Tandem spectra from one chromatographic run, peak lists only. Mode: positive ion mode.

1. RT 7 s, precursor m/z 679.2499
mz = { 337.106,338.110,365.057,365.137,366.141,367.139 };
y = { 577,107,23,999,214,21 };

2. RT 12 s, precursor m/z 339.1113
mz = { 105.034,131.003,163.077,215.025,337.106 };
y = { 372,44,115,48,999 };

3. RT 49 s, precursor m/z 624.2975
mz = { 187.108,230.139,378.203,379.206,392.193,393.971,408.213,426.224,455.986,475.992,477.989,540.006,558.017,588.276,622.029 };
y = { 24,35,145,36,31,22,28,26,21,21,39,107,40,45,999 };

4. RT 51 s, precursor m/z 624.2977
mz = { 164.108,187.108,194.118,230.140,261.161,300.193,378.203,379.206,392.193,393.972,408.214,426.223,444.235,475.995,477.990,540.006,558.017,588.277,589.279,606.287,622.029,624.296 };
y = { 28,51,27,66,28,33,250,58,69,22,58,53,41,24,38,112,36,109,31,35,999,23 };

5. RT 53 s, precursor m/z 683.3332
mz = { 133.061,194.119,196.135,199.186,212.131,230.140,277.192,279.206,289.191,305.189,306.188,307.201,317.185,324.156,335.197,336.201,337.102,338.107,343.225,353.209,354.168,359.233,365.136,366.138,369.214,371.216,392.192,437.240,438.244,439.258,449.242,450.241,467.250,468.252,485.259,503.271 };
y = { 64,192,206,68,87,192,364,112,129,203,79,378,184,93,344,79,176,84,86,79,176,111,196,282,73,67,107,797,232,64,425,74,999,294,71,91 };

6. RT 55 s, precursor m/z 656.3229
mz = { 164.108,185.166,194.118,196.134,197.141,213.160,230.140,240.103,263.177,264.181,265.189,291.171,293.185,297.149,303.171,311.197,313.103,321.179,329.207,337.103,338.108,339.112,357.201,392.190,392.215,410.229,411.232,420.167,422.228,423.235,440.239,441.245,442.158,476.262,638.315,656.322 };
y = { 95,102,85,237,67,100,157,75,485,93,114,359,213,68,71,73,63,159,101,68,80,85,89,84,79,999,189,74,290,75,625,172,108,106,89,71 };

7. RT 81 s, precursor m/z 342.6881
mz = { 84.044,86.096,88.037,105.033,106.038,110.070,149.059,163.076,164.079,166.122,167.094,179.095,184.133,188.111,202.148,231.104,269.160,290.127,309.187,317.142 };
y = { 36,40,38,999,99,223,36,950,104,185,41,40,315,82,36,33,37,43,35,60 };

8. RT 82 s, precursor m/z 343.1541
mz = { 86.096,105.033,106.037,110.070,149.063,158.997,163.076,164.077,166.122,167.093,168.075,184.095,184.133,188.113,202.144,207.091,231.056,266.150,267.173,287.153,306.118,317.144 };
y = { 103,727,60,175,28,30,999,110,167,31,37,28,288,30,54,33,30,33,30,33,28,37 };

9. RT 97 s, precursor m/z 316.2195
mz = { 86.096,105.033,106.036,115.038,149.060,150.063,159.066,199.182,216.124 };
y = { 125,323,37,22,999,83,51,28,123 };

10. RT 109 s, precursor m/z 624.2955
mz = { 235.145,263.139,378.202,477.986,540.005,558.015,622.027 };
y = { 27,29,25,36,101,35,999 };

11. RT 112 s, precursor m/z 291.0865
mz = { 84.080,123.042,130.086,131.001,139.039,147.044,161.059,163.035,165.053,177.057,179.071,188.069,207.069,215.022,289.130 };
y = { 299,409,999,51,764,188,58,64,53,47,60,65,121,77,47 };

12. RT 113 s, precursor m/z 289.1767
mz = { 84.081,85.082,98.976,105.032,123.044,128.073,130.086,131.088,139.039,147.043,161.061,179.069,207.066,217.039,235.053 };
y = { 283,39,36,33,150,42,999,62,319,68,85,45,67,41,38 };

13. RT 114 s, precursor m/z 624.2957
mz = { 235.145,263.139,378.202,477.988,540.005,558.015,622.027 };
y = { 50,55,48,37,100,33,999 };

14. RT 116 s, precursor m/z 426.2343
mz = { 108.082,125.107,126.110,127.122,133.061,135.082,153.102,154.104,155.118,169.133,175.075,181.097,182.101,183.113,247.132,265.142 };
y = { 39,793,74,30,69,22,662,51,107,73,24,999,96,205,34,57 };

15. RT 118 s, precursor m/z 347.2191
mz = { 81.031,86.098,97.054,105.034,131.001,152.107,153.113,170.118,188.129,277.051,301.050,311.203,319.060 };
y = { 99,46,71,85,46,667,106,999,65,51,75,115,271 };

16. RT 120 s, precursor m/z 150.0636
mz = { 77.037,95.047,105.009,105.034,106.045 };
y = { 160,208,52,999,76 };

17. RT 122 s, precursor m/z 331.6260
mz = { 105.033,137.059,149.060,150.064,167.070,174.115 };
y = { 238,21,999,117,32,33 };

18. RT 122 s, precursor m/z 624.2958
mz = { 116.070,154.086,235.145,236.148,237.160,263.140,264.143,265.156,283.166,293.150,301.177,378.203,379.206,393.970,408.213,445.217,475.993,477.989,540.005,558.016,622.028 };
y = { 34,26,148,22,21,147,25,55,32,57,26,124,32,22,48,24,23,44,116,38,999 };

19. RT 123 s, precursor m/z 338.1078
mz = { 97.024,105.032,131.002,149.011,151.006,169.021,213.070,215.020,217.040,235.049,259.053,319.062,338.111 };
y = { 206,186,260,194,171,202,167,157,427,221,157,340,999 };

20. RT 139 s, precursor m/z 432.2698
mz = { 81.033,86.096,142.122,166.123,167.122,178.121,184.134,185.137,199.180,202.144,203.145,233.081,279.208,297.216,307.201,396.214,396.247,397.253 };
y = { 103,26,22,457,26,33,999,81,21,200,21,31,67,47,25,27,43,21 };

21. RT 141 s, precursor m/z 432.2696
mz = { 81.033,86.095,116.070,166.123,167.127,184.133,185.138,202.143,203.146,215.141,230.142,243.138,279.208,297.217,307.203,350.187,396.247 };
y = { 116,69,22,485,68,999,119,260,31,20,21,31,103,50,26,20,37 };

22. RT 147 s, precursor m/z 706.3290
mz = { 213.123,214.128,263.100,281.111,297.088,299.103,309.091,323.200,326.209,327.100,330.186,332.170,345.112,365.138,366.142,371.220,376.187,382.179,383.182,389.231,394.180,397.151,407.243,410.176,412.187,413.191,430.206,440.184,441.185,448.207,458.195,476.204,494.216,495.219,652.294,706.327 };
y = { 999,99,66,47,110,60,48,100,56,185,46,41,87,145,54,63,60,163,52,42,41,117,62,196,188,43,48,323,54,66,175,126,195,53,61,73 };

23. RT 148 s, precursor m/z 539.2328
mz = { 191.085,202.099,213.124,218.093,219.095,246.087,331.175,332.178,337.106,359.170,377.182,378.185,379.184,539.234 };
y = { 35,24,70,455,61,73,86,30,24,53,999,239,36,65 };

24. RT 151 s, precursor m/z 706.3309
mz = { 116.071,213.124,214.127,263.101,269.096,281.112,297.089,299.106,309.091,317.116,327.100,332.160,345.113,348.190,363.123,365.134,366.137,376.184,382.181,383.180,394.181,410.174,412.190,413.192,430.207,440.186,441.189,458.196,459.201,476.204,477.206,494.217,495.224,652.308,688.325,706.329 };
y = { 59,999,117,79,44,57,135,57,40,41,178,45,90,49,60,158,59,63,155,38,42,247,225,52,67,389,90,135,47,138,59,206,56,48,48,81 };

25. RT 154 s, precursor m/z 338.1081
mz = { 84.079,105.030,108.045,110.072,123.043,128.108,131.000,160.073,178.087,180.081,197.009,338.109 };
y = { 205,260,219,382,188,897,284,339,334,300,226,999 };

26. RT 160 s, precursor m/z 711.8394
mz = { 70.063,129.101,145.049,150.091,180.103,182.118,199.108,216.124,227.104,279.133,302.135,303.137,307.130,319.131,337.138,358.162,436.169,448.170,466.181,500.231,501.234,549.253,551.275,580.281,588.792,589.293,589.796,594.791,603.797,604.300,604.801,612.802,613.306,621.809,622.309,628.326 };
y = { 69,211,78,65,90,153,139,105,206,164,950,96,180,107,132,80,183,74,134,162,66,80,77,81,999,799,245,124,543,348,141,155,81,171,97,109 };

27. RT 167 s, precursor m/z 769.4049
mz = { 194.118,196.134,219.134,227.176,230.139,277.191,278.193,289.190,305.186,306.191,307.202,308.205,317.186,325.210,335.196,336.200,343.224,353.207,371.217,392.192,404.254,405.257,416.253,434.265,435.266,445.303,487.264,523.311,524.315,535.311,536.313,553.322,554.325,589.342,751.395,769.404 };
y = { 64,190,170,104,108,395,70,79,534,90,498,79,292,96,655,135,94,140,109,88,272,68,175,263,76,93,74,801,259,236,88,999,326,92,121,136 };

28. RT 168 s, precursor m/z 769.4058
mz = { 194.118,196.134,219.134,227.176,230.140,277.192,278.195,289.192,305.186,306.189,307.202,308.206,317.186,325.211,335.197,336.199,343.223,353.207,371.218,392.191,404.254,405.258,416.254,434.264,435.268,445.301,487.264,523.312,524.315,535.311,536.315,553.322,554.326,589.342,751.394,769.405 };
y = { 102,270,221,135,137,569,95,138,636,124,646,126,340,143,741,167,142,119,141,122,286,78,177,290,96,96,111,791,281,232,76,999,340,80,107,134 };

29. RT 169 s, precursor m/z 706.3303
mz = { 116.070,213.124,214.126,219.134,235.098,253.116,263.104,269.098,281.116,297.090,299.107,309.091,317.121,326.206,327.100,328.108,330.178,332.163,345.108,363.123,365.135,366.144,376.190,382.180,383.183,394.178,410.175,412.190,413.192,430.204,440.185,441.186,458.196,476.206,477.214,494.216 };
y = { 47,999,121,32,34,39,62,34,54,79,72,49,33,50,151,39,36,80,123,46,223,35,36,143,33,35,191,245,85,93,390,111,118,164,47,200 };

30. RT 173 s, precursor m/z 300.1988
mz = { 81.071,84.080,85.064,86.059,86.095,99.039,100.074,102.091,105.033,115.040,123.072,123.117,126.053,130.065,131.068,140.069,142.123,143.095,145.049,156.102,159.063,162.082,169.096,170.129,181.051,202.109,203.114,216.125,227.138,237.028,242.140,245.150,298.163 };
y = { 44,144,46,41,44,57,51,90,56,75,36,190,73,999,129,44,447,188,251,36,119,36,48,155,45,317,34,209,55,51,37,34,47 };

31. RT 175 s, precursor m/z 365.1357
mz = { 86.096,116.069,120.080,121.084,125.110,128.109,129.101,149.025,149.061,155.119,162.090,163.077,166.087,167.089,173.128,174.131,189.102,201.124,202.127,206.117,207.113,208.116,235.107,253.119,254.121,263.099,363.196,365.138 };
y = { 374,27,547,67,20,20,34,39,25,29,22,30,999,87,270,25,26,73,32,21,197,22,49,374,65,21,33,107 };

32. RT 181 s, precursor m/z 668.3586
mz = { 164.108,194.118,196.134,199.182,212.129,227.176,230.139,277.192,278.195,279.206,289.191,305.187,306.189,307.201,308.205,309.182,317.186,325.212,335.197,343.223,344.254,353.208,371.217,392.192,422.265,423.268,424.270,434.265,435.268,452.275,453.278,470.287,487.264,488.296,650.347,668.359 };
y = { 67,64,210,72,38,81,102,545,98,71,60,310,64,218,44,82,85,72,157,54,45,35,37,65,999,261,36,215,63,447,120,45,35,64,51,45 };

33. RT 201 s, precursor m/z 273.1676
mz = { 81.069,84.080,91.053,105.030,110.100,121.063,135.082,145.015,151.072,157.015,163.024,174.021,203.063,228.191,273.168 };
y = { 119,55,75,64,63,55,59,55,118,55,60,72,96,54,999 };

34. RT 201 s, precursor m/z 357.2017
mz = { 86.095,91.054,99.044,105.032,110.063,111.044,124.111,125.094,128.108,129.101,134.098,137.059,140.069,149.059,152.109,157.097,163.076,165.095,178.127,180.103,181.052,181.105,182.080,182.109,194.119,195.148,198.075,198.112,199.114,212.132,213.127,226.109,240.128,241.190,339.175,355.204 };
y = { 88,39,41,142,58,38,59,45,217,65,45,40,46,42,99,40,211,43,43,999,45,158,111,40,119,45,43,393,75,130,45,168,64,45,42,78 };

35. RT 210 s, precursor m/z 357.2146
mz = { 81.068,86.095,95.050,99.044,105.032,115.039,116.070,123.116,128.105,129.070,130.067,132.080,141.102,143.095,144.080,145.051,153.055,156.081,157.085,158.058,159.065,163.076,168.080,174.091,183.094,184.076,201.103,202.107,216.123,217.126,227.061,227.139,245.072,263.082,314.235,324.221 };
y = { 40,67,38,67,141,58,38,112,64,55,41,45,129,200,59,121,47,999,39,48,219,282,77,127,202,68,109,336,248,45,39,49,58,72,63,41 };

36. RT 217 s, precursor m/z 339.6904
mz = { 84.080,86.094,105.033,107.048,110.071,111.075,118.066,128.068,130.066,136.087,144.081,145.083,154.064,156.079,157.077,163.076,166.066,170.061,171.093,181.050,181.109,182.059,183.092,184.093,209.103,219.117,249.143,266.164,270.160,284.170,296.175,297.181,324.175,332.170,337.104,337.205 };
y = { 76,70,266,65,999,82,71,55,181,79,855,145,65,320,156,239,65,121,166,189,100,73,338,124,82,63,63,62,107,52,170,59,55,69,253,67 };

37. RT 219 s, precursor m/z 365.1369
mz = { 86.095,107.050,107.087,110.068,121.064,121.104,129.106,130.084,147.082,149.025,149.060,149.095,153.092,224.174,231.125,251.129,263.085,345.180,349.202,363.142,363.184,363.229,365.134 };
y = { 124,126,108,114,86,89,108,120,110,228,112,134,97,327,107,115,89,108,230,89,324,150,999 };

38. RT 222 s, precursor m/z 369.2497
mz = { 86.096,105.033,111.042,114.092,121.064,123.079,126.055,138.055,149.060,150.982,152.072,156.114,163.027,179.002,181.040,194.118,195.127,196.181,197.013,212.129,215.024,224.177,225.179,230.068,238.999,240.121,252.172,253.176,262.105,267.055,283.029,285.061,349.198,353.208,367.208,369.252 };
y = { 145,276,52,46,67,50,126,190,130,46,47,83,61,147,53,999,55,65,171,545,243,594,66,54,90,153,372,61,48,76,133,93,69,62,595,152 };

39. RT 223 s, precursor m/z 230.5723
mz = { 56.964,77.038,95.049,100.991,105.034,106.037,117.000,119.001,137.013,145.018,149.060,150.063,160.991,163.028,179.002,180.006,181.040,197.013,198.016,215.023,216.026 };
y = { 25,85,125,28,999,92,36,55,30,32,389,64,180,61,360,34,29,664,59,892,95 };

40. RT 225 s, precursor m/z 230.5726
mz = { 77.039,95.048,96.052,100.991,105.034,106.036,117.001,119.004,145.019,149.060,150.062,160.992,163.028,179.002,181.038,197.012,198.015,215.023,216.027,217.030,219.013,229.071 };
y = { 58,145,22,28,999,127,42,23,29,475,52,180,53,268,40,524,43,839,83,27,23,20 };

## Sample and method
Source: Homo sapiens
Acquired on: maXis
Preparation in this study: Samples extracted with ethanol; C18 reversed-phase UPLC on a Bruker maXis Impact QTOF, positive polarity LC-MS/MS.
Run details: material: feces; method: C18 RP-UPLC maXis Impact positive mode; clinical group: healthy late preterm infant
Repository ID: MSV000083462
